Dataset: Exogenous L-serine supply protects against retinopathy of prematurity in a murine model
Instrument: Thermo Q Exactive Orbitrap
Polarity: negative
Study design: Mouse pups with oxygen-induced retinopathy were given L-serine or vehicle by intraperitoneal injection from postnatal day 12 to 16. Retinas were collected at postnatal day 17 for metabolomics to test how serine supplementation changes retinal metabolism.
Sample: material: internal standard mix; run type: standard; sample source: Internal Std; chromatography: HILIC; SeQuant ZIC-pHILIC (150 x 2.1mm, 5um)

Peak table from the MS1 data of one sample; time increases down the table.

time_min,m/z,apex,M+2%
20.02,161.0455,8.9e3,-
20.04,172.9976,3.1e4,-
20.04,154.9808,1.7e4,-
20.04,117.0193,6.6e3,-
20.09,167.9820,2.9e4,-
20.09,136.9352,1.9e4,-
20.09,84.4560,6.9e3,-
20.11,121.0199,7.7e3,-
20.13,192.9020,1.1e4,-
20.16,210.9127,2.8e4,-
20.16,198.9899,2.3e4,-
20.16,176.9278,1.9e4,-
20.20,332.8831,9.1e3,-
20.20,256.9015,7.4e3,-
20.23,205.8659,8.0e3,-
20.23,106.0595,6.1e3,-
20.25,120.0190,3.7e4,-
20.25,172.9161,3.5e4,-
20.25,172.9985,2.9e4,-
20.25,176.9279,2.1e4,-
20.25,154.9118,1.6e4,-
20.25,154.9816,1.5e4,-
20.25,119.0396,1.5e4,-
20.25,175.0613,1.4e4,-
20.25,142.0398,6.2e3,-
20.27,197.9926,3.6e4,-
20.27,216.9207,1.6e4,-
20.27,161.0457,9.9e3,-
20.29,283.0302,7.6e3,-
20.29,173.0819,7.1e3,-
20.34,76.9810,1.4e4,-
20.34,147.0285,7.6e3,-
20.36,218.9751,1.4e4,-
20.36,180.9902,7.6e3,-
20.39,255.0990,6.6e3,-
20.41,200.9437,6.7e3,-
20.45,313.9300,1.6e4,-
20.48,256.9134,1.1e4,-
20.52,76.9564,1.4e4,-
20.55,131.0813,3.8e4,-
20.57,205.8314,2.1e4,-
20.59,156.9537,3.4e4,-
20.59,172.9983,2.6e4,-
20.59,119.0390,1.6e4,-
20.59,121.0198,6.6e3,-
20.64,187.8652,1.0e4,-
20.64,132.8665,9.4e3,-
20.68,94.9955,3.5e4,-
20.68,207.8288,9.0e3,-
20.71,74.9926,2.5e4,-
20.71,121.0282,1.4e4,-
20.71,338.8591,8.0e3,-
20.73,234.9313,3.1e4,-
20.73,300.9032,1.6e4,-
20.73,398.8237,1.6e4,-
20.73,114.9004,9.7e3,-
20.73,228.9571,8.7e3,-
20.75,296.8814,6.5e3,-
20.78,94.9956,3.5e4,-
20.78,180.9567,1.6e4,-
20.80,172.9154,2.7e4,-
20.80,76.9566,1.4e4,-
20.80,147.0285,6.5e3,-
20.87,222.9257,1.0e4,-
20.87,178.9616,7.5e3,-
20.89,90.0086,1.8e4,-
20.89,216.9206,1.5e4,-
20.89,186.0773,1.4e4,-
20.89,172.0616,1.1e4,-
20.89,108.0190,1.0e4,-
20.89,149.0454,8.2e3,-
20.92,119.0393,1.5e4,-
20.92,76.9810,1.3e4,-
20.92,154.9810,1.2e4,-
20.98,222.9137,2.3e4,-
20.98,200.9436,7.9e3,-
20.98,274.9241,7.6e3,-
21.03,161.0455,6.1e3,-
21.05,362.8777,7.5e3,-
21.08,76.9567,1.3e4,-
21.10,154.9816,1.2e4,-
21.12,334.8954,2.7e4,-
21.12,172.9163,2.1e4,-
21.12,118.9927,1.4e4,-
21.12,272.9208,7.2e3,-
21.15,268.9235,2.5e4,-
21.15,246.9288,1.2e4,-
21.15,216.9205,1.2e4,-
21.15,180.9902,7.5e3,-
21.15,146.9646,6.3e3,-
21.17,154.9119,1.1e4,-
21.19,294.9027,3.3e4,-
21.19,328.8785,1.3e4,-
21.21,322.8853,1.5e4,-
21.21,400.8671,1.1e4,-
21.21,135.0550,6.9e3,-
21.21,121.0198,6.3e3,-
21.24,149.0455,1.0e4,-
21.24,262.9184,6.4e3,-
21.26,136.9352,1.5e4,-
21.28,172.9969,2.0e4,-
21.28,166.9561,1.8e4,-
21.28,216.9205,1.1e4,-
21.28,224.9147,7.1e3,-
21.31,262.9065,1.6e4,-
21.31,138.0659,7.3e3,-
21.31,78.3638,6.9e3,-
21.33,172.9984,2.2e4,-
21.33,92.0242,1.8e4,-
21.33,160.0503,1.0e4,-
21.33,416.8408,8.3e3,-
21.33,188.0565,7.3e3,-
21.33,221.8073,6.1e3,-
21.35,154.9805,1.2e4,-
21.38,344.8522,6.7e3,-
21.40,310.8767,3.3e4,-
21.40,350.8693,1.8e4,-
21.40,118.9920,1.6e4,-
21.40,316.8771,1.1e4,-
21.40,278.8923,6.2e3,-
21.42,238.8996,1.1e4,-
21.42,119.0236,7.2e3,-
21.44,159.0663,1.5e4,-
21.44,172.9278,1.3e4,-
21.44,147.0662,1.2e4,-
21.44,192.9019,7.7e3,-
21.44,228.0880,6.4e3,-
21.44,201.0769,6.4e3,-
21.47,210.9126,1.9e4,-
21.47,118.0397,1.7e4,-
21.47,118.9921,1.5e4,-
21.47,105.0445,1.5e4,-
21.47,250.9053,9.4e3,-
21.47,150.9457,6.3e3,-
21.51,332.8512,6.5e3,-
21.51,266.8793,6.3e3,-
21.54,270.8478,8.7e3,-
21.56,358.7986,2.5e4,-
21.56,254.8737,1.3e4,-
21.56,292.8269,1.1e4,-
21.56,121.0199,8.0e3,-
21.56,171.1377,7.1e3,-
21.58,276.8527,3.8e4,-
21.58,398.7910,1.6e4,-
21.58,238.8582,1.3e4,-
21.58,344.8228,1.1e4,-
21.58,320.8424,1.1e4,-
21.58,278.8509,9.5e3,-
21.58,480.7368,7.5e3,-
21.58,414.7650,7.4e3,-
21.58,116.9807,7.1e3,-
21.61,217.8347,1.9e4,-
21.61,464.7628,1.7e4,-
21.61,116.9352,8.4e3,-
21.61,141.9723,6.8e3,-
21.63,382.8173,2.9e4,-
21.63,185.8670,1.0e4,-
21.63,450.7869,7.6e3,-
21.63,74.9666,7.4e3,-
21.63,548.7457,6.9e3,-
21.65,448.7889,2.7e4,-
21.65,154.9141,2.0e4,-
21.65,304.8686,1.4e4,-
21.65,97.9825,1.1e4,-
21.65,440.8021,8.4e3,-
21.68,200.9406,3.5e4,-
21.68,554.7534,1.0e4,-
21.68,183.9641,9.1e3,-
21.68,130.9738,7.9e3,-
21.68,676.6913,7.9e3,-
21.68,208.8344,6.7e3,-
21.70,156.9507,2.2e4,-
21.70,391.8422,7.7e3,-
21.70,101.0041,7.1e3,-
21.72,194.9069,1.3e4,-
21.72,196.9641,8.9e3,-
21.72,116.9813,8.8e3,-
21.72,782.6547,6.5e3,-
21.72,101.9796,6.1e3,-
21.74,222.8842,2.7e4,-
21.74,371.8457,1.2e4,-
21.74,328.8488,9.8e3,-
21.74,766.6815,8.3e3,-
21.74,652.7300,8.2e3,-
21.74,368.8413,8.1e3,-
21.74,594.7460,7.8e3,-
21.77,262.8769,1.4e4,-
21.77,162.9209,1.2e4,-
21.77,856.6723,1.2e4,-
21.77,202.9981,1.1e4,-
21.77,180.9568,1.0e4,-
21.77,180.9900,9.9e3,-
21.79,80.0106,3.6e4,-
21.79,94.9621,3.5e4,-
21.79,272.9208,3.2e4,-
21.79,288.8948,2.9e4,-
21.79,94.9955,2.6e4,-
21.79,180.9308,2.1e4,-
21.79,367.8809,1.4e4,-
21.79,477.8103,1.0e4,-
